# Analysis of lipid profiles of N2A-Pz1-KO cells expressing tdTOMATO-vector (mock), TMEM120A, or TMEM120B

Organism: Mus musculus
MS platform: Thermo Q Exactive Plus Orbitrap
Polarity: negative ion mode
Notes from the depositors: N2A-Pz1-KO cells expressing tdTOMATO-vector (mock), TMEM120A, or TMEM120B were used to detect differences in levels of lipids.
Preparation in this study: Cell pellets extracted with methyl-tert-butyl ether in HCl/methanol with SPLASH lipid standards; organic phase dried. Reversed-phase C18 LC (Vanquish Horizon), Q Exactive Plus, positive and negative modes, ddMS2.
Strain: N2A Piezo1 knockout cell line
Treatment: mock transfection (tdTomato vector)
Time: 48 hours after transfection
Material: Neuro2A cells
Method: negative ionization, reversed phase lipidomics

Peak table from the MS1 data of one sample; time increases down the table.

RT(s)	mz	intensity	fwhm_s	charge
647	423.3537	1.2e5	8	-
647	449.0417	8.2e4	27	-
647	494.3611	5.5e4	8	-
647	427.3007	5.2e4	8	-
647	321.2046	5.1e4	11	-
648	369.2453	2.2e5	10	1
648	314.2383	1.6e5	12	1
648	391.2620	9.6e4	11	1
648	397.2360	8.4e4	11	1
648	350.2086	7.1e4	7	-
648	529.4235	5.7e4	8	-
648	389.2309	1.7e5	11	1
648	357.2490	7.9e4	12	-
648	368.2486	5.1e4	9	-
648	644.5549	4.7e4	4	-
649	417.2234	3.6e5	15	1
649	464.3146	2.9e5	11	1
649	393.2123	6.3e4	11	-
649	752.4746	5.7e4	9	1
649	299.2227	5.1e4	13	-
649	403.2157	5.0e4	9	-
649	477.3220	4.7e4	11	-
649	413.2524	1.5e5	9	1
649	305.0486	1.2e5	64	-
649	643.5518	6.7e4	7	-
649	311.1755	6.0e4	10	1
649	507.4417	5.7e4	8	-
650	349.2051	2.8e5	13	-
650	425.3039	1.4e5	10	-
650	389.3272	7.2e4	10	-
650	435.3328	9.9e4	9	-
650	547.3070	5.7e4	12	-
651	614.3443	1.7e5	11	-
651	581.2295	1.0e5	13	-
651	467.3005	6.0e4	9	-
651	233.0452	4.7e4	3	-
652	285.0356	1.5e5	64	-
652	740.5091	1.4e5	12	-
652	548.3330	1.4e5	11	1
652	696.3483	6.0e4	9	-
652	630.3366	5.2e4	8	-
652	615.3477	5.2e4	11	-
653	264.0337	1.0e5	21	-
653	239.0338	9.3e4	72	-
653	741.5126	6.4e4	7	1
653	594.4138	5.2e4	11	-
654	468.3364	5.0e4	10	-
655	551.0318	7.0e4	11	-
655	337.2748	5.6e4	18	-
656	487.2265	6.3e4	6	1
656	323.2203	2.9e5	8	-
656	291.0074	1.4e5	30	-
656	367.0386	1.2e5	18	-
656	405.2234	1.1e5	7	1
656	346.2453	1.0e5	9	-
657	387.0261	3.5e5	62	1
657	573.2422	5.2e4	4	-
658	324.2237	6.3e4	6	-
658	301.2385	4.7e4	6	-
659	783.5245	1.4e5	11	-
659	491.2388	1.2e5	7	-
659	347.2416	2.2e5	9	1
659	339.2328	8.4e4	10	-
659	610.4094	8.2e4	8	-
659	385.1915	8.2e4	5	-
659	337.2052	7.5e4	6	-
660	349.1704	2.3e5	9	-
660	207.0308	5.9e4	2	-
660	424.2547	5.1e4	2	-
661	279.3789	1.5e5	3	-
661	363.2095	1.4e5	8	-
661	630.4585	1.1e5	9	-
661	391.2461	6.1e4	5	-
661	455.3531	4.7e4	12	-
661	325.2382	1.8e5	9	-
661	282.2401	1.4e5	11	-
661	631.4733	1.2e5	7	-
661	521.4572	1.0e5	6	-
661	433.2644	9.9e4	11	-
661	279.2856	9.9e4	6	-
661	533.4570	9.5e4	6	-
661	463.2851	8.4e4	7	-
661	303.0652	7.9e4	8	-
661	468.2421	7.0e4	4	-
661	608.2483	6.4e4	4	-
661	400.2242	6.0e4	12	-
661	408.2679	5.9e4	4	-
661	431.2647	5.8e4	5	-
662	339.2094	2.5e5	7	-
662	520.3406	1.2e5	15	-
662	425.2694	1.0e5	13	-
662	482.2543	9.6e4	4	-
662	459.2128	8.8e4	12	-
662	607.4726	3.8e5	7	1
662	745.4618	3.2e5	9	1
662	491.3587	2.2e5	11	-
662	446.2134	1.2e5	4	-
662	506.2579	8.2e4	5	-
662	423.2208	7.9e4	7	-
662	602.3438	7.7e4	10	-
662	437.2220	7.1e4	10	-
662	412.2102	6.0e4	6	-
662	451.3193	5.4e4	5	-
663	432.2610	3.9e5	10	-
663	365.2503	2.8e5	11	-
663	347.2201	2.3e5	13	-
663	357.2452	2.0e5	10	-
663	473.3058	1.8e5	8	1
663	687.4594	1.7e5	10	-
663	201.0255	1.6e5	5	-
663	351.1676	1.6e5	11	-
663	429.2233	1.2e5	16	-
663	339.1885	1.0e5	12	-
663	283.2430	9.0e4	8	-
663	424.2728	6.5e4	12	-
663	580.3619	3.7e5	9	-
663	315.2093	3.5e5	13	1
663	337.1914	2.5e5	16	-
663	467.2387	2.1e5	13	-
663	377.2098	1.5e5	12	-
663	688.4629	1.3e5	4	-
663	695.5843	1.2e5	3	-
663	284.2675	1.2e5	78	-
663	259.2344	8.3e4	4	-
663	1047.6864	8.3e4	7	-
664	339.2539	3.3e5	9	-
664	325.2746	1.7e5	9	-
664	423.3842	1.4e5	11	-
664	388.2104	1.3e5	9	-
664	427.3043	1.2e5	10	-
664	455.2607	1.2e5	10	-
664	446.3309	6.3e4	10	-
664	492.3621	6.1e4	9	-
664	989.6841	5.2e4	3	-
664	435.2523	4.8e4	14	-
664	584.4763	3.7e5	7	-
664	399.2207	2.6e5	10	-
664	386.3274	1.8e5	6	1
664	827.4660	1.4e5	9	-
664	270.2521	1.2e5	7	-
664	809.5399	1.0e5	13	-
664	413.2495	1.0e5	13	-
664	769.4636	9.1e4	10	-
664	884.6833	7.3e4	7	-
664	303.4014	7.2e4	11	-
664	614.3442	6.1e4	6	-
664	365.2135	5.3e4	6	-
665	606.4581	2.1e5	9	-
665	629.4551	2.1e5	8	-
665	410.2393	1.2e5	11	-
665	711.4593	9.8e4	8	-
665	364.2540	7.9e4	10	-
665	377.2174	7.8e4	10	-
665	218.0337	6.8e4	9	-
665	501.1974	6.1e4	15	-
665	278.9355	5.0e4	3	-
665	419.2277	3.2e5	13	-
665	419.1946	2.2e5	8	-
665	581.3654	1.4e5	9	-
665	454.2643	1.2e5	12	-
665	341.2066	1.1e5	9	-
665	398.2766	8.3e4	12	-
665	635.2907	7.2e4	10	-
666	444.2423	3.9e5	14	1
666	423.2516	3.1e5	15	-
666	399.2730	1.8e5	11	-
666	367.2462	1.7e5	10	-
666	292.2362	1.1e5	9	-
666	252.0015	1.0e5	8	-
666	453.3006	1.0e5	8	-
666	766.4902	1.0e5	9	-
666	239.1289	9.7e4	12	-
666	280.0885	6.7e4	5	-
666	421.1917	5.6e4	8	-
666	389.2363	2.6e5	10	1
666	664.4613	2.5e5	8	-
666	505.2545	1.7e5	15	-
666	407.2646	1.7e5	10	-
666	526.2452	1.7e5	13	-
666	387.2628	1.6e5	12	-
666	403.2641	9.9e4	10	-
666	883.6802	9.3e4	6	-
666	549.2416	7.4e4	15	-
667	376.2244	3.1e5	11	-
667	401.2697	1.7e5	11	-
667	585.4794	1.0e5	7	-
667	233.0816	9.9e4	13	-
667	418.2314	9.3e4	13	-
667	264.1604	8.2e4	6	-
667	387.2531	7.6e4	12	-
667	608.2482	6.1e4	9	-
667	457.2433	5.7e4	4	-
667	279.1046	5.4e4	4	-
667	558.3565	1.3e5	12	1
667	965.6842	7.9e4	8	-
667	211.1340	7.3e4	7	-
667	461.2747	6.3e4	7	-
667	229.9695	5.5e4	6	-
667	259.2341	5.0e4	5	-
668	364.2102	3.0e5	15	-
668	606.3773	1.9e5	10	1
668	417.2677	1.0e5	9	-
668	343.2572	9.1e4	8	-
668	649.3896	8.2e4	5	-
668	692.4133	6.3e4	12	-
668	828.4694	6.0e4	5	-
668	383.2647	3.5e5	6	-
668	433.2434	1.4e5	8	-
668	452.3043	8.4e4	11	-
668	447.2514	8.1e4	11	-
669	291.2329	3.6e5	10	-
669	441.3221	2.0e5	14	-
669	313.2205	1.7e5	9	-
669	547.4726	5.9e4	6	-
669	808.5364	1.3e5	20	-
669	396.2179	1.2e5	8	-
669	426.3080	6.3e4	6	-
669	338.1947	5.3e4	3	-
670	349.2359	1.5e5	13	-
670	269.2394	7.6e4	4	-
670	447.3327	2.3e5	11	1
670	607.2449	1.8e5	18	-
671	242.1763	1.8e5	12	-
671	461.3483	5.6e4	9	-
672	782.5212	2.9e5	12	1
672	587.2577	9.0e4	5	-
672	372.2610	8.9e4	10	-
672	232.9753	6.2e4	14	-
672	252.9981	7.3e4	32	-
672	431.2392	4.7e4	8	-
672	506.2580	4.7e4	6	-
673	689.2497	7.9e4	12	-
673	511.2263	7.7e4	6	-
673	375.3116	5.0e4	6	-
674	373.2575	1.4e5	12	-
674	652.4196	1.2e5	10	1
674	497.1671	5.6e4	3	-
674	217.0348	3.4e5	9	-
674	434.2767	2.0e5	9	-
675	508.3405	2.3e5	14	-
675	463.3640	9.6e4	7	-
675	718.4286	5.0e4	9	-
675	412.2548	1.3e5	9	-
675	433.3323	6.9e4	7	-
675	899.5085	6.2e4	10	-
675	575.2578	4.7e4	7	-
675	237.0411	4.7e4	6	-
676	435.2731	4.0e5	9	-
676	373.0105	1.1e5	8	-
676	425.2365	7.5e4	8	1
676	435.2800	5.4e4	9	-
676	455.0135	4.9e4	8	-
676	291.0072	1.2e5	14	-
676	493.2546	1.2e5	7	1
676	299.0060	5.7e4	10	-
677	411.2516	3.8e5	12	-
677	387.0261	3.4e5	11	-
677	226.0577	1.7e5	9	-
677	469.0292	1.5e5	8	-
677	493.3359	1.1e5	8	-
677	206.0071	7.5e4	10	-
677	449.0417	6.3e4	8	-
677	551.0318	4.7e4	6	-
677	227.0541	3.2e5	8	-
677	285.0355	1.7e5	11	-
677	367.0386	1.4e5	11	-
677	387.2731	9.3e4	7	-
678	391.2663	5.8e4	8	-
678	343.2660	5.6e4	8	-
678	636.4247	3.8e5	15	-
678	233.0297	6.2e4	13	-
679	389.2888	1.7e5	6	1
679	436.2767	1.2e5	9	-
679	388.2924	7.6e4	7	-
679	428.3040	4.7e4	2	-
680	481.2545	1.4e5	2	-
680	680.4522	1.0e5	3	-
680	584.2485	4.9e4	3	-
680	414.2259	4.9e4	2	-
680	204.0359	8.6e4	8	-
681	411.2731	2.4e5	3	-
681	395.1945	1.8e5	3	-
681	429.3007	1.5e5	3	-
681	893.6830	2.5e5	12	-
681	430.8707	1.5e5	6	-
681	607.4703	1.2e5	4	-
681	401.3272	1.0e5	3	-
682	377.2693	1.6e5	4	-
682	536.3622	1.3e5	5	-
682	363.2521	1.2e5	3	-
682	409.2435	1.2e5	3	-
682	313.1914	2.0e5	5	-
682	250.9765	1.9e5	3	-
683	491.3586	3.8e5	9	-
683	474.2712	2.9e5	7	-
683	239.0337	2.2e5	3	-
683	255.4924	2.0e5	6	-
683	254.9729	1.9e5	13	-
683	341.2695	2.0e5	11	-
683	233.0296	2.0e5	3	-
684	779.4665	3.0e5	12	1
684	457.2568	2.3e5	4	-
684	583.2450	2.3e5	15	-
684	475.2676	1.7e5	6	-
684	536.4759	2.8e5	10	-
685	393.2676	3.2e5	15	-
685	305.0486	2.9e5	11	-
685	320.2494	2.1e5	15	-
685	583.4704	1.6e5	6	-
685	680.4521	1.3e5	4	-
686	234.0259	3.8e5	9	-
686	235.0223	2.6e5	10	-
686	624.4873	2.3e5	4	-
686	256.1068	2.3e5	12	-
686	238.0376	1.8e5	15	-
686	296.0082	1.7e5	7	-
686	390.2527	3.4e5	5	-
686	306.0449	3.1e5	9	-
686	429.2680	2.8e5	6	-
686	668.4939	1.8e5	8	-
687	698.4658	3.6e5	11	-
687	625.4835	2.4e5	6	-
687	811.6790	3.8e5	4	1
687	393.2775	2.6e5	7	-
687	502.2453	2.5e5	9	-
688	260.0452	3.8e5	8	-
688	535.4616	3.1e5	11	-
688	353.2173	2.6e5	11	-
688	840.4994	3.5e5	7	-
688	395.1946	2.3e5	5	-
688	250.9764	2.0e5	8	-
689	297.1529	3.7e5	13	-
689	359.2644	3.3e5	14	-
689	399.2514	2.9e5	15	-
689	413.2220	2.4e5	11	-
689	233.0298	1.3e5	4	-
689	440.3381	1.1e5	6	-
689	375.2730	2.8e5	11	-
689	313.1915	2.0e5	6	-
689	359.2972	1.6e5	4	-
690	333.2453	3.1e5	9	-
690	239.1285	9.6e4	5	-
690	319.2566	2.0e5	7	-
690	533.9999	1.4e5	6	-
691	318.2495	3.3e5	12	-
691	764.4742	2.2e5	6	-
691	661.4387	2.1e5	11	-
691	401.3385	1.1e5	6	-
692	340.2103	2.6e5	4	-
692	536.3621	1.9e5	5	-
692	583.4707	2.0e5	8	-
692	488.8946	1.6e5	15	-
693	426.8767	1.5e5	4	-
693	417.3029	1.5e5	4	-
693	639.5567	2.5e5	6	-
693	341.2250	2.5e5	7	-
693	294.2518	1.7e5	13	-
693	352.1896	1.3e5	8	-
693	467.0058	1.3e5	18	-
694	281.1009	2.5e5	5	-
694	456.2799	1.8e5	7	-
694	366.2399	1.1e5	5	-
694	723.4776	3.2e5	6	1
694	561.4888	3.2e5	6	1
694	588.5076	2.4e5	7	-
695	318.2284	3.1e5	5	-
695	403.2851	2.8e5	12	-
695	284.2581	2.6e5	4	-
695	863.7115	2.4e5	3	-
695	344.2651	1.9e5	12	-
695	350.3099	1.4e5	10	-
695	311.4548	1.2e5	5	-
695	427.2851	1.0e5	11	-
695	371.2987	9.0e4	7	-
695	319.2221	3.4e5	10	-
695	609.4866	2.4e5	6	-
695	415.2651	2.4e5	8	-
695	655.4209	2.2e5	4	-
695	401.2364	1.8e5	12	-
695	457.2762	1.7e5	7	-
695	444.3410	1.5e5	11	-
695	416.3572	1.2e5	8	-
695	455.3161	9.4e4	11	-
696	287.2857	3.5e5	10	-
696	365.2582	3.4e5	11	-
696	379.2254	3.3e5	13	-
696	353.1830	3.7e5	7	1
696	367.2660	1.9e5	4	-
696	389.2789	1.6e5	10	-
696	448.2291	1.4e5	13	-
697	889.7269	1.5e5	8	-
697	492.3456	1.5e5	8	-
697	439.2375	1.4e5	8	-
697	478.2936	1.0e5	7	-
697	371.3277	9.6e4	9	-
697	421.2101	2.4e5	12	-
697	335.2590	1.7e5	8	-
698	410.2765	2.5e5	11	-
698	384.2800	1.2e5	8	-
698	768.5416	9.6e4	5	-
